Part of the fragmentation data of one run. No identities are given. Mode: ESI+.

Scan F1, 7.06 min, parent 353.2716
(97.0092,17)
(117.0715,14)
(127.0947,11)
(239.2271,5)
(266.1562,17)
(307.1063,3)
(311.2018,3)
(313.2900,19)
(314.2861,11)
(331.3014,100)
(332.3083,13)

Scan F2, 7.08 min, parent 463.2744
(95.0879,15)
(102.0501,9)
(209.1003,13)
(250.1168,8)
(297.0757,10)
(329.1595,10)
(343.2174,8)
(371.3431,7)
(383.0885,10)
(383.3065,100)
(384.3124,55)
(386.3221,5)
(391.2604,10)
(400.8668,9)
(461.3060,17)

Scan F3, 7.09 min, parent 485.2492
(144.9363,6)
(157.0772,5)
(159.1180,7)
(171.0948,9)
(177.1642,5)
(189.1629,9)
(195.1196,9)
(217.1958,7)
(297.2377,11)
(319.1167,5)
(365.2969,15)
(376.1712,5)
(394.3411,6)
(405.3528,14)
(440.1005,5)
(482.4146,4)
(483.4103,4)
(485.2515,100)

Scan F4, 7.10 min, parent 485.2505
(156.9577,4)
(165.9236,3)
(187.1499,3)
(194.1524,4)
(195.1217,11)
(222.1487,4)
(249.1071,2)
(264.8517,3)
(299.1740,3)
(346.1813,3)
(355.2000,2)
(355.2742,2)
(384.3021,2)
(386.9875,3)
(405.3075,3)
(405.3607,3)
(406.3348,4)
(424.2228,4)
(444.0227,2)
(448.2624,4)
(483.3418,3)
(485.2508,100)

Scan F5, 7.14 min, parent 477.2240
(123.0720,6)
(133.0867,7)
(147.0463,7)
(155.1040,9)
(251.0498,13)
(252.0438,5)
(279.0610,7)
(280.0604,11)
(283.1761,15)
(307.0973,10)
(325.1171,6)
(363.1704,32)
(383.3065,10)
(407.2736,4)
(419.2322,19)
(420.2385,13)
(428.3217,4)
(459.2735,6)
(463.2672,5)
(475.1166,6)
(475.2940,14)
(477.2276,100)

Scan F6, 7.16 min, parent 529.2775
(140.0696,4)
(194.1265,4)
(201.0162,6)
(201.9965,2)
(221.1528,1)
(239.1454,4)
(317.2317,3)
(320.2009,2)
(323.9145,1)
(327.2299,2)
(399.3058,2)
(405.2885,3)
(425.3181,3)
(438.8662,3)
(457.3616,2)
(469.3685,6)
(493.3443,2)
(499.3419,5)
(527.4122,3)
(529.2776,100)

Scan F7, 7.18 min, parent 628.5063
(95.0868,56)
(109.0986,60)
(120.1057,48)
(121.0973,53)
(133.0840,100)
(155.1786,47)
(158.1069,53)
(161.0946,53)
(177.1159,66)
(178.1158,61)
(179.1096,50)
(191.1752,56)
(195.1244,91)
(210.1330,53)
(239.1296,52)
(279.2282,59)
(303.2395,54)
(311.2414,47)
(371.2161,53)
(437.3394,52)
(611.4608,57)
(625.4307,56)

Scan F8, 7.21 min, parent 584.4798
(115.0741,10)
(177.1094,26)
(179.0626,10)
(227.0865,13)
(243.1393,12)
(265.2048,14)
(283.1799,10)
(297.1444,10)
(370.2015,10)
(377.2246,13)
(417.2449,10)
(427.3451,9)
(454.0936,10)
(464.2311,15)
(474.4307,12)
(481.2710,13)
(497.2542,16)
(542.2875,10)
(567.4311,24)
(568.4631,36)
(581.3669,9)
(584.4821,100)

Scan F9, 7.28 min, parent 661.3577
(147.1221,1)
(167.1055,1)
(187.0924,1)
(214.1751,1)
(237.0740,1)
(277.2480,1)
(281.0993,1)
(307.1533,1)
(328.2106,1)
(371.2262,1)
(417.3479,1)
(425.2870,1)
(459.2279,1)
(541.4029,11)
(543.4179,1)
(581.4147,2)
(582.4438,2)
(583.4660,1)
(644.4753,1)
(658.4459,1)
(659.4475,1)
(661.3567,100)

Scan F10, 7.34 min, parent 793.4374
(133.0875,2)
(233.1523,1)
(233.1702,3)
(263.1437,2)
(267.1835,1)
(284.1869,2)
(309.2794,2)
(385.2776,2)
(467.3254,2)
(487.3237,2)
(493.3286,2)
(585.4324,1)
(673.4839,6)
(674.4854,5)
(691.4940,3)
(692.5093,3)
(693.5095,6)
(694.5067,2)
(713.5314,7)
(791.5176,3)
(791.5641,2)
(793.4378,100)

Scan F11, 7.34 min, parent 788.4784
(113.0583,4)
(117.0893,12)
(145.0969,7)
(151.0724,7)
(173.1113,6)
(223.1383,4)
(233.1762,5)
(259.0914,5)
(279.1534,5)
(309.9854,5)
(313.2983,5)
(327.3015,5)
(431.1842,5)
(459.2437,7)
(497.3221,5)
(536.2799,7)
(683.4183,4)
(691.4949,100)
(692.5042,27)
(693.5076,17)
(748.1072,4)
(771.4369,10)

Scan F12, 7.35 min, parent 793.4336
(90.0627,3)
(101.0981,3)
(103.0749,6)
(117.0921,4)
(175.1327,4)
(187.1466,4)
(199.1554,4)
(224.1473,4)
(283.1698,4)
(297.2375,4)
(309.1364,4)
(327.1921,3)
(361.1965,3)
(377.1819,4)
(389.2259,4)
(400.2964,4)
(673.4926,5)
(674.4954,6)
(691.4890,4)
(691.5203,4)
(692.4917,3)
(793.4323,100)

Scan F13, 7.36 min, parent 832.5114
(117.0887,7)
(127.1073,6)
(209.1323,10)
(221.1404,7)
(239.0819,7)
(363.1850,5)
(405.3249,8)
(420.3236,7)
(470.3378,6)
(491.3281,7)
(508.3097,5)
(579.3636,7)
(621.4229,6)
(625.4303,6)
(735.5227,100)
(736.5219,48)
(737.5226,19)
(759.5389,7)
(793.4725,5)
(829.4557,5)
(829.5480,6)
(830.4951,5)

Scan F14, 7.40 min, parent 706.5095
(153.0883,100)
(177.1064,59)
(197.0726,52)
(201.1110,47)
(204.1488,61)
(227.1232,48)
(275.2000,62)
(276.1595,52)
(295.1473,59)
(312.1410,41)
(317.2141,47)
(327.1880,60)
(331.1818,43)
(365.3298,42)
(405.3012,62)
(409.2715,45)
(420.3219,56)
(592.9768,50)
(637.3148,55)
(662.2874,58)
(663.4241,41)
(704.4600,74)

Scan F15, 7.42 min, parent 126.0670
(125.0772,44)
(126.0280,9)
(126.0674,100)
(126.0867,15)

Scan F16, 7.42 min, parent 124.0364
(123.0747,3)
(123.0920,10)
(124.0360,21)
(124.0872,100)
(124.1239,2)
(124.1657,1)

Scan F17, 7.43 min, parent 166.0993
(84.0479,10)
(124.0868,47)
(125.0731,8)
(125.0871,5)
(166.0981,100)

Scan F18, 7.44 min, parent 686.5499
(81.0320,14)
(133.0845,26)
(134.0857,18)
(140.0685,18)
(177.1068,28)
(198.0281,14)
(200.1055,19)
(203.1278,16)
(239.1885,15)
(265.1570,16)
(283.1909,15)
(318.1130,13)
(347.2552,16)
(375.2357,20)
(391.2903,13)
(409.2982,15)
(455.3769,14)
(468.3761,22)
(486.0152,17)
(626.5051,14)
(667.4297,14)
(686.5448,100)

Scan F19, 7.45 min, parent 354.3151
(93.0360,4)
(95.0177,9)
(109.1000,4)
(126.0696,5)
(131.0881,6)
(139.1574,4)
(145.1008,5)
(147.0838,5)
(157.1017,3)
(161.0983,6)
(175.1132,3)
(247.2100,3)
(253.2796,3)
(296.3007,4)
(313.2910,18)
(314.2950,8)
(331.3027,100)
(332.3037,18)
(339.1323,4)
(349.3106,5)
(350.3244,4)
(354.3183,74)

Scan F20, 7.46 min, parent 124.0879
(123.0893,6)
(124.0372,29)
(124.0863,100)

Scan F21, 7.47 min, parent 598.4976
(119.0820,27)
(133.0815,39)
(175.1329,28)
(177.1076,33)
(211.0922,26)
(223.0937,27)
(231.1206,31)
(235.1557,29)
(245.0251,34)
(254.1990,32)
(263.1668,24)
(279.1688,26)
(327.1940,24)
(343.3264,34)
(371.2391,38)
(508.3597,32)
(581.4715,66)
(582.4378,27)
(582.4722,36)
(595.4637,26)
(596.3694,24)
(598.4917,100)

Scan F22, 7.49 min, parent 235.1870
(86.0946,100)
(168.0349,47)
(192.1004,26)
(201.0634,13)
(217.1103,40)

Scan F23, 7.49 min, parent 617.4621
(117.0934,13)
(133.0860,36)
(175.0965,13)
(177.1252,20)
(193.1253,12)
(266.9338,8)
(285.1717,8)
(288.1725,9)
(289.9579,9)
(290.9295,12)
(298.2943,13)
(309.2897,13)
(317.1691,22)
(324.1861,8)
(377.2292,11)
(401.2347,9)
(463.3062,9)
(472.0392,9)
(514.1789,9)
(514.3088,9)
(573.4235,14)
(617.4545,100)

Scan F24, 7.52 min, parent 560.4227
(85.0624,10)
(117.0895,9)
(179.1791,6)
(198.1164,6)
(245.1329,7)
(247.1667,7)
(255.1294,9)
(267.1595,7)
(270.9755,10)
(291.2088,8)
(302.2309,9)
(305.2391,7)
(353.1937,7)
(373.0824,7)
(395.2361,8)
(425.3326,10)
(436.1719,8)
(502.3806,7)
(526.3481,7)
(545.3627,7)
(551.8803,7)
(560.4178,100)

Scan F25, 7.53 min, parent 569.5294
(89.0605,7)
(117.0975,6)
(131.0707,6)
(133.0862,8)
(137.0893,5)
(141.0452,6)
(185.1434,5)
(222.8809,4)
(239.1384,7)
(249.1625,5)
(255.1964,5)
(280.2045,5)
(300.2391,5)
(301.2786,9)
(311.2967,5)
(313.2060,5)
(319.2484,5)
(353.2293,5)
(423.3141,5)
(441.2396,5)
(551.4457,4)
(569.5348,100)

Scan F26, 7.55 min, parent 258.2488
(89.0580,19)
(93.0665,10)
(95.0869,14)
(103.0724,19)
(113.1252,15)
(139.1148,15)
(144.9866,15)
(145.1201,15)
(162.0603,8)
(164.1492,10)
(178.1632,14)
(191.1600,20)
(216.0703,4)
(243.1318,11)
(258.2495,100)

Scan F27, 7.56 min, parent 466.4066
(89.0620,7)
(126.1327,10)
(139.0734,6)
(151.0939,9)
(175.0937,8)
(177.1107,5)
(233.2208,9)
(239.1434,11)
(255.2521,6)
(320.1990,5)
(331.2033,5)
(410.2415,6)
(446.1149,5)
(449.1398,3)
(449.3854,100)
(450.3843,12)
(451.3820,5)
(452.7429,7)
(464.3441,5)
(466.4109,16)

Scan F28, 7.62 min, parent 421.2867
(127.1394,37)
(157.1082,72)
(171.1291,50)
(271.0547,43)
(277.2908,56)
(340.1801,53)
(357.2486,62)
(361.3278,38)
(371.1123,42)
(405.3647,79)
(406.3582,100)

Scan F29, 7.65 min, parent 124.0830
(106.0733,9)
(124.0866,100)

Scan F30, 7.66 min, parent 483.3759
(97.0140,7)
(109.0672,8)
(117.1107,7)
(125.0935,8)
(129.0535,8)
(137.0603,7)
(137.0936,6)
(175.0875,8)
(175.1410,11)
(189.1111,15)
(203.1201,17)
(277.3001,8)
(317.1271,6)
(326.2789,10)
(401.2693,9)
(422.3287,6)
(425.3266,6)
(427.3101,7)
(481.2540,6)
(481.2993,7)
(481.3590,75)
(483.3715,100)

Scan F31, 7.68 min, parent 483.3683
(97.0938,3)
(97.1026,3)
(111.1196,3)
(125.0971,2)
(126.0983,3)
(189.1041,5)
(189.1271,3)
(195.0648,4)
(212.1983,3)
(227.1236,3)
(239.2343,4)
(255.1891,3)
(320.6882,3)
(329.3005,3)
(338.1711,4)
(409.3325,2)
(481.1115,3)
(481.1875,2)
(481.2159,2)
(481.3225,4)
(481.3601,25)
(483.3750,100)

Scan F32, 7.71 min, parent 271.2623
(126.0611,89)
(131.0977,100)
(171.0781,58)
(210.0074,77)
(230.1434,70)
(252.1622,99)

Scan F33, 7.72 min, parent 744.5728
(89.0600,10)
(117.0885,9)
(175.1359,18)
(176.1245,8)
(195.1209,8)
(215.1381,10)
(229.1577,8)
(239.1448,14)
(279.2112,8)
(282.1884,7)
(283.1802,16)
(297.1752,7)
(305.1544,8)
(308.2420,9)
(327.2255,8)
(407.3136,7)
(451.3487,13)
(503.2915,7)
(611.5065,9)
(725.4333,7)
(727.5427,9)
(744.5813,100)

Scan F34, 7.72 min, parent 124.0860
(123.0480,2)
(123.0901,7)
(123.9695,2)
(124.0353,16)
(124.0861,100)

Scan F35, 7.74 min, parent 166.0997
(107.0531,16)
(124.0868,100)
(125.0801,7)
(151.0153,13)
(166.0961,96)

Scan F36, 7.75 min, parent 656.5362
(117.0904,16)
(119.0842,6)
(133.0854,15)
(140.1136,7)
(163.1143,7)
(177.1117,8)
(178.1115,6)
(221.1400,7)
(261.1447,6)
(273.1376,6)
(309.1912,9)
(309.2816,7)
(313.3128,7)
(371.2458,7)
(427.2450,7)
(465.3477,8)
(639.5043,23)
(640.5035,8)
(653.4224,11)
(654.4510,6)
(654.5833,6)
(656.5292,100)

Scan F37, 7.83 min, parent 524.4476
(89.0639,20)
(111.0798,18)
(165.0984,12)
(175.1512,17)
(178.1091,21)
(179.1102,12)
(189.0875,12)
(239.1376,12)
(259.2120,12)
(265.1772,20)
(271.3203,13)
(283.1772,30)
(310.2921,19)
(329.2446,20)
(459.2181,16)
(484.2726,12)
(507.3617,12)
(507.4265,100)
(508.4301,20)
(509.2560,13)
(521.3711,26)
(524.4457,65)

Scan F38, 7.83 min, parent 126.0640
(125.0409,16)
(125.0724,46)
(126.0295,15)
(126.0632,100)
(126.1007,40)

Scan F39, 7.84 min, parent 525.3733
(89.0636,6)
(168.0377,5)
(175.1481,8)
(177.1119,6)
(211.1493,4)
(219.0228,5)
(225.2560,5)
(283.1861,6)
(333.2406,4)
(357.2404,3)
(381.2588,4)
(434.3296,4)
(463.3954,4)
(467.3661,4)
(477.3409,5)
(491.0922,4)
(507.4219,29)
(508.2886,4)
(508.4503,3)
(509.4256,3)
(523.0013,5)
(525.3740,100)

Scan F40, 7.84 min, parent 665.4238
(99.0779,9)
(133.0852,11)
(168.0343,11)
(199.0966,9)
(213.1086,9)
(231.1199,12)
(247.1367,16)
(321.1798,11)
(325.2105,14)
(369.2227,10)
(389.2040,9)
(390.2850,9)
(400.3284,10)
(415.3492,10)
(437.3548,9)
(477.3339,14)
(525.9602,9)
(643.5779,21)
(643.6042,17)
(662.3163,11)
(663.4413,11)
(665.4194,100)

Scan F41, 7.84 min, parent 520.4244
(99.0419,17)
(181.0859,16)
(223.0976,15)
(269.0787,12)
(309.2766,100)
(310.2705,3)
(311.2992,10)
(328.2222,3)
(329.3036,12)
(465.3603,10)
(503.3904,17)
(507.4141,24)
(515.2813,10)
(517.3063,4)
(517.3463,6)
(520.4207,68)

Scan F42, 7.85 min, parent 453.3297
(179.0594,18)
(254.2071,13)
(388.3284,8)
(401.2305,12)
(435.3447,12)
(441.1479,14)
(451.3758,8)
(453.3308,100)

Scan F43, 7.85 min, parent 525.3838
(95.0834,64)
(113.0725,45)
(168.0370,52)
(187.1491,52)
(213.1174,49)
(239.2303,44)
(257.1967,37)
(265.1653,71)
(305.2344,38)
(309.1593,44)
(311.2319,49)
(311.2957,41)
(313.2662,100)
(314.3110,72)
(349.2025,46)
(379.3019,35)
(467.0933,68)
(491.3604,37)
(507.4221,86)
(508.4343,63)
(509.4269,48)
(523.3955,71)

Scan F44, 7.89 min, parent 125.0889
(124.0872,100)
(124.4795,2)
(124.6179,2)
(125.0823,27)
(125.2746,2)

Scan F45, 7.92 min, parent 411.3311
(91.0528,5)
(93.0713,8)
(109.0616,5)
(109.1004,4)
(111.0798,13)
(166.1130,5)
(172.0900,3)
(173.1269,5)
(175.1496,7)
(193.1574,100)
(194.0689,2)
(194.1593,7)
(197.0796,5)
(201.1326,3)
(291.1300,3)
(302.2046,5)
(391.1797,3)
(393.3493,3)
(409.2459,4)
(409.3248,4)
(411.3274,18)

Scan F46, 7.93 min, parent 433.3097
(103.0502,7)
(104.0493,7)
(185.1303,7)
(215.1407,85)
(216.1406,2)
(218.9788,7)
(242.1366,10)
(350.0532,3)
(373.1795,13)
(373.3104,5)
(379.2515,12)
(409.3039,7)
(430.8535,3)
(431.2178,8)
(431.3575,5)
(433.3111,100)

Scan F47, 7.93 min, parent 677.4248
(111.0831,18)
(161.0763,15)
(209.0835,15)
(213.1069,14)
(219.1320,18)
(265.1418,21)
(316.9502,13)
(349.1777,18)
(379.2664,16)
(439.3411,15)
(440.4005,13)
(455.3499,14)
(491.3364,21)
(505.3816,20)
(506.3521,15)
(533.3603,15)
(640.4786,16)
(645.4123,13)
(670.0040,23)
(674.4794,14)
(675.4574,33)
(677.4291,100)

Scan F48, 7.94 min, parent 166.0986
(107.0504,10)
(124.0889,48)
(148.0890,6)
(166.0967,100)

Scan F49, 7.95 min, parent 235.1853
(86.0954,100)
(148.0049,26)
(176.1110,34)
(217.1570,28)

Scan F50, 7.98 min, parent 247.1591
(124.0859,100)
(206.3524,5)
(228.2256,27)
(247.1614,35)

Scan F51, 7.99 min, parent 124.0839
(107.0625,5)
(124.0864,100)

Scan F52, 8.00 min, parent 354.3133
(77.0056,3)
(97.0128,4)
(97.1004,6)
(99.0645,4)
(113.0255,3)
(117.0725,13)
(139.0811,3)
(147.0825,7)
(237.1344,3)
(243.2081,3)
(253.2921,3)
(287.2328,3)
(295.2771,5)
(303.2676,4)
(313.2898,11)
(314.2983,6)
(331.3045,93)
(332.3083,16)
(333.2982,3)
(349.3149,11)
(350.3144,5)
(354.3171,100)

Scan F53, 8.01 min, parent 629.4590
(89.0591,22)
(111.1141,22)
(133.0845,22)
(189.1161,25)
(223.0648,27)
(225.0405,27)
(231.1219,20)
(245.1368,19)
(281.0509,32)
(285.0117,34)
(299.0647,59)
(313.2762,26)
(355.0687,54)
(355.2146,75)
(356.0715,41)
(371.0988,100)
(372.0977,37)
(373.0938,27)
(373.2220,64)
(445.1250,31)
(469.3577,19)
(611.4542,20)

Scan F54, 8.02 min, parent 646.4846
(111.0815,58)
(151.0989,42)
(155.1430,55)
(189.1111,100)
(190.1226,38)
(203.1379,58)
(227.1326,37)
(257.1764,42)
(303.2198,51)
(317.1929,36)
(318.1725,55)
(355.2493,58)
(455.2487,45)
(483.3483,59)
(609.4451,45)
(629.4390,38)
(630.4624,38)
(643.4482,80)
(643.5942,64)
(644.0217,70)
(644.2394,40)
(644.5901,41)

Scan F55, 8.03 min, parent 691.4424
(129.0953,4)
(133.0784,5)
(167.1013,3)
(195.1017,4)
(207.0945,4)
(209.0792,8)
(210.0857,4)
(218.1313,3)
(227.1254,12)
(239.1407,5)
(244.1694,5)
(353.2252,4)
(363.1989,4)
(380.2264,4)
(415.2294,5)
(431.2990,4)
(435.1990,5)
(504.3461,5)
(505.3497,6)
(509.3824,4)
(689.4583,5)
(691.4390,100)

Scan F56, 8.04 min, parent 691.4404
(115.0755,6)
(165.0929,4)
(171.1017,5)
(174.1224,4)
(185.0788,4)
(189.1075,3)
(209.0765,7)
(227.1253,13)
(227.1990,5)
(233.1778,3)
(398.2250,7)
(435.1913,9)
(437.2144,10)
(483.3727,8)
(503.3266,4)
(505.3520,10)
(523.1622,4)
(629.4785,4)
(654.4789,5)
(689.4169,3)
(689.4602,11)
(691.4419,100)

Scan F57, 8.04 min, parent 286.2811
(80.9463,52)
(97.0644,46)
(97.1042,100)
(103.0698,97)
(117.0908,77)
(173.1281,39)
(209.1874,36)
(214.1798,43)
(264.0303,21)
(269.2419,25)
(273.0126,12)
(286.2813,95)

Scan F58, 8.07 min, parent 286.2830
(80.9472,35)
(85.1017,40)
(121.0881,21)
(153.1261,47)
(243.2326,52)
(244.1177,31)
(268.1392,46)
(270.2219,37)
(286.2788,100)

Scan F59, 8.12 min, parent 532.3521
(89.0574,37)
(95.0495,24)
(97.0627,18)
(111.1112,21)
(115.0779,37)
(115.1121,74)
(117.0904,76)
(127.1463,23)
(133.0876,97)
(173.1496,49)
(175.1326,100)
(177.1101,41)
(231.1920,26)
(233.1733,51)
(245.1394,28)
(276.0272,20)
(290.9550,18)
(373.2059,19)
(385.3828,19)
(409.3569,25)
(511.3884,29)
(532.3569,72)

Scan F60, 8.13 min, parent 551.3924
(100.0852,14)
(115.1114,64)
(117.0922,38)
(137.1010,17)
(150.0719,20)
(173.1521,96)
(176.1663,12)
(214.1629,11)
(220.0964,11)
(231.2029,25)
(249.2007,12)
(301.2188,13)
(307.2545,15)
(331.2224,13)
(361.2585,12)
(388.2733,14)
(469.3898,12)
(542.8808,11)
(543.3908,14)
(549.3577,13)
(549.3959,33)
(551.3913,100)

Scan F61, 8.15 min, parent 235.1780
(83.0883,6)
(86.0985,29)
(86.1221,5)
(134.0944,4)
(177.0600,9)
(235.1798,100)

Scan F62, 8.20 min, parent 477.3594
(86.0944,8)
(97.1013,11)
(121.1035,9)
(171.0178,7)
(177.1639,2)
(193.1097,5)
(252.0574,12)
(259.0596,7)
(267.2690,4)
(271.0094,4)
(275.0603,7)
(309.2715,6)
(339.1163,12)
(352.2104,2)
(384.3400,5)
(399.3198,10)
(475.3552,5)
(475.4272,4)
(477.3529,100)

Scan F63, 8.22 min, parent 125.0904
(85.0407,100)
(98.0594,15)

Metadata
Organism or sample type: Homo sapiens
Mass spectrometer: maXis
Preparation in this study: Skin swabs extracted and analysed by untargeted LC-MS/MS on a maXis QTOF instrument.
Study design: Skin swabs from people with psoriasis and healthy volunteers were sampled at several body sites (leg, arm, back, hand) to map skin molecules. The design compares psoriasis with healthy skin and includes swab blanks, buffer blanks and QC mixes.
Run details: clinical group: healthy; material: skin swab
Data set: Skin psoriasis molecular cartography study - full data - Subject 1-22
